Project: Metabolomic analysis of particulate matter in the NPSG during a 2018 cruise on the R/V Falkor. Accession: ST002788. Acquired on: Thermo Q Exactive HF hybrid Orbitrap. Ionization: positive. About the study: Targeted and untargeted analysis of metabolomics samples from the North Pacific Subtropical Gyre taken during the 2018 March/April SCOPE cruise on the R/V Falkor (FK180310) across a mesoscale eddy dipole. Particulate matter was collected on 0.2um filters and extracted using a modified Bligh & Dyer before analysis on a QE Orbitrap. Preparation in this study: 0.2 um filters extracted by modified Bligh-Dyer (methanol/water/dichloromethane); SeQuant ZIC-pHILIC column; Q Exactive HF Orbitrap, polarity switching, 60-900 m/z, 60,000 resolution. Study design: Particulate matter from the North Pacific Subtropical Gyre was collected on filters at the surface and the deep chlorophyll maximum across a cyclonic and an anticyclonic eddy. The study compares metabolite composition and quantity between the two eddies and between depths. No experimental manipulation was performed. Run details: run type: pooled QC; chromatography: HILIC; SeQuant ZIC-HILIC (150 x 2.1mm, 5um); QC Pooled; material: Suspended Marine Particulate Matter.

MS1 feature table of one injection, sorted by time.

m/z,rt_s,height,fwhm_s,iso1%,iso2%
337.051,585,1.6e5,32,-,-
168.954,585,1.4e5,58,-,-
311.549,585,1.2e5,21,-,-
549.065,585,1.1e5,26,-,-
230.047,585,9.4e4,43,-,-
870.079,585,6.6e4,30,-,-
473.554,585,6.5e4,18,-,-
600.020,585,6.3e4,32,-,-
128.983,585,5.8e4,56,-,-
819.073,585,3.9e4,17,-,-
662.061,586,2.3e5,29,-,-
153.984,586,2.1e5,62,-,-
419.552,586,2.1e5,24,-,-
606.062,586,1.8e5,24,-,-
603.066,586,1.5e5,22,-,-
417.555,586,1.5e5,26,-,-
420.551,586,1.3e5,21,-,-
876.071,586,1.3e5,18,-,-
397.045,586,1.2e5,32,-,-
366.549,586,1.0e5,16,-,-
472.556,586,8.2e4,11,-,-
329.134,586,7.9e4,21,-,-
173.991,586,7.7e4,55,-,-
500.054,586,7.6e4,15,-,-
83.536,586,4.8e4,37,-,-
762.025,586,4.8e4,22,-,-
654.072,586,4.7e4,27,-,-
666.054,586,4.7e4,24,-,-
390.054,586,4.1e4,21,-,-
83.038,586,3.7e4,13,-,-
234.990,586,3.5e4,39,-,-
548.067,586,3.4e4,29,-,-
368.546,586,3.2e4,8,-,-
365.550,587,1.4e5,22,-,-
664.059,587,1.1e5,31,-,-
552.560,587,1.0e5,22,-,-
713.567,587,9.5e4,23,-,-
714.566,587,8.8e4,21,-,-
712.569,587,8.5e4,24,-,-
367.547,587,6.8e4,11,-,-
711.569,587,6.6e4,16,-,-
394.048,587,6.6e4,20,-,-
599.022,587,5.6e4,15,-,-
602.017,587,4.1e4,22,-,-
244.155,587,3.1e4,18,-,-
183.984,588,1.7e5,54,-,-
874.074,588,1.7e5,25,-,-
872.077,588,1.6e5,23,-,-
170.010,588,1.4e5,58,-,-
103.051,588,1.3e5,32,-,-
392.051,588,8.9e4,26,-,-
470.558,588,5.4e4,14,-,-
526.558,588,3.5e4,7,-,-
227.279,588,3.5e4,14,-,-
869.080,588,3.1e4,7,-,-
418.554,589,2.4e5,19,-,-
447.052,589,2.1e5,27,-,-
873.075,589,1.7e5,27,-,-
181.986,589,1.7e5,52,-,-
875.072,589,1.6e5,21,-,-
723.052,589,1.6e5,32,-,-
341.045,589,1.4e5,28,-,-
172.007,589,1.2e5,48,-,-
604.065,589,1.2e5,16,-,-
505.048,589,1.2e5,26,-,-
71.038,589,1.0e5,31,-,-
421.549,589,9.8e4,9,44,-
553.558,589,8.9e4,30,-,-
313.546,589,8.9e4,19,-,-
182.971,589,8.0e4,49,-,-
601.019,589,6.0e4,28,-,-
498.058,589,4.7e4,18,-,-
821.069,589,4.5e4,18,-,-
73.035,589,4.4e4,22,-,-
167.958,589,4.3e4,44,-,-
189.123,589,3.9e4,12,-,-
194.070,589,3.8e4,29,-,-
115.557,589,3.7e4,41,-,-
474.553,589,3.5e4,10,-,-
90.061,589,3.4e4,32,-,-
725.049,589,2.8e4,11,-,-
289.041,590,1.5e5,36,-,-
452.045,590,9.3e4,31,-,-
310.550,590,8.0e4,27,-,-
611.055,590,7.4e4,26,-,-
471.557,590,7.1e4,24,-,-
554.557,590,7.0e4,24,-,-
551.561,590,6.9e4,23,-,-
558.052,590,6.1e4,25,-,-
234.041,590,5.8e4,31,-,-
363.553,590,5.3e4,24,-,-
165.961,590,5.0e4,51,-,-
759.029,590,4.8e4,24,-,-
359.509,590,4.3e4,44,-,-
710.571,590,4.1e4,10,-,-
358.510,590,3.6e4,23,-,-
343.042,590,3.5e4,5,-,-
291.038,590,2.8e4,11,-,-
443.058,591,6.9e4,29,-,-
416.557,591,6.6e4,31,-,-
205.987,591,2.0e5,56,-,-
312.547,591,1.2e5,25,-,-
116.107,591,1.2e5,9,-,-
364.552,591,1.1e5,19,-,-
871.078,591,1.0e5,29,-,-
449.049,591,7.5e4,25,-,-
221.957,591,5.1e4,45,-,-
610.056,591,4.4e4,22,-,-
314.544,591,4.2e4,19,-,-
269.125,592,2.2e5,8,-,-
344.042,592,2.0e5,39,-,-
168.961,592,1.4e5,65,-,-
209.981,592,1.1e5,51,-,-
111.040,592,9.1e4,35,-,-
877.069,592,7.8e4,21,-,-
718.022,592,7.3e4,66,-,-
217.963,592,6.1e4,42,-,-
148.061,592,3.7e4,5,-,-
174.004,592,3.1e4,4,-,-
67.042,592,2.8e4,5,-,-
192.123,593,1.8e5,14,-,-
184.968,593,8.4e4,50,-,-
236.987,593,5.0e4,43,-,-
360.507,593,3.7e4,12,-,-
247.058,593,3.6e4,16,-,-
238.984,593,3.5e4,8,-,-
158.975,593,3.2e4,29,-,-
195.069,595,1.5e5,13,-,-
186.965,595,4.0e4,43,-,-
550.562,595,3.5e4,13,-,-
254.198,595,2.7e4,8,-,-
130.098,596,1.3e5,9,-,-
117.955,596,1.0e5,59,-,-
555.555,596,4.2e4,27,-,-
380.228,596,3.2e4,6,-,-
306.191,596,3.1e4,16,-,-
158.981,597,2.1e5,64,-,-
174.995,598,1.3e5,54,-,-
170.958,598,1.0e5,57,-,-
171.994,598,9.6e4,61,-,-
185.981,598,8.7e4,51,-,-
191.074,598,6.5e4,14,-,-
186.971,598,5.1e4,38,-,-
184.145,598,4.4e4,24,-,-
97.040,598,3.2e4,17,-,-
192.138,598,2.8e4,15,-,-
174.988,599,1.7e5,58,-,-
175.108,599,8.9e4,12,-,-
176.992,599,4.6e4,47,-,-
268.911,599,4.2e4,42,-,-
133.968,599,4.2e4,42,-,-
213.981,599,2.6e4,17,-,-
121.068,600,2.3e5,6,-,-
91.543,600,5.4e4,45,-,-
86.097,600,4.8e4,7,-,-
288.181,600,3.8e4,13,-,-
188.968,600,2.8e4,24,-,-
200.008,601,2.0e5,64,-,-
211.984,601,1.1e5,65,-,-
288.933,601,9.6e4,50,-,-
219.960,601,8.5e4,56,-,-
200.962,601,8.4e4,82,-,-
201.124,601,6.7e4,7,-,-
172.145,601,6.6e4,10,-,-
199.005,601,4.2e4,6,-,-
140.107,601,3.8e4,20,-,-
299.909,601,3.6e4,19,-,-
209.987,602,1.7e5,61,-,-
144.113,602,7.5e4,16,-,-
293.931,602,6.1e4,17,-,-
254.901,602,4.5e4,20,-,-
162.076,603,8.7e4,20,-,-
279.950,603,4.9e4,26,-,-
134.118,603,4.8e4,7,-,-
132.984,603,3.1e4,20,-,-
120.066,604,8.8e4,17,-,-
73.077,605,7.9e4,58,-,-
137.063,605,5.4e4,6,-,-
199.014,605,4.1e4,45,-,-
177.055,605,3.3e4,15,-,-
112.087,606,2.1e5,5,-,-
127.087,606,1.8e5,17,-,-
122.072,606,1.8e5,4,-,-
114.103,606,1.6e5,4,-,-
153.113,606,1.6e5,4,-,-
140.082,606,1.3e5,4,-,-
151.098,606,1.3e5,4,-,-
138.103,606,1.1e5,5,-,-
127.098,606,1.0e5,7,-,-
136.087,606,1.0e5,6,-,-
252.904,606,7.5e4,19,-,-
263.933,606,6.4e4,20,-,-
139.098,606,6.1e4,13,-,-
167.093,606,6.1e4,28,-,-
266.914,606,5.6e4,36,-,-
139.087,606,5.5e4,13,-,-
95.048,606,4.3e4,58,-,-
265.930,607,9.5e4,20,-,-
385.849,607,9.3e4,12,-,-
275.956,607,8.6e4,17,-,-
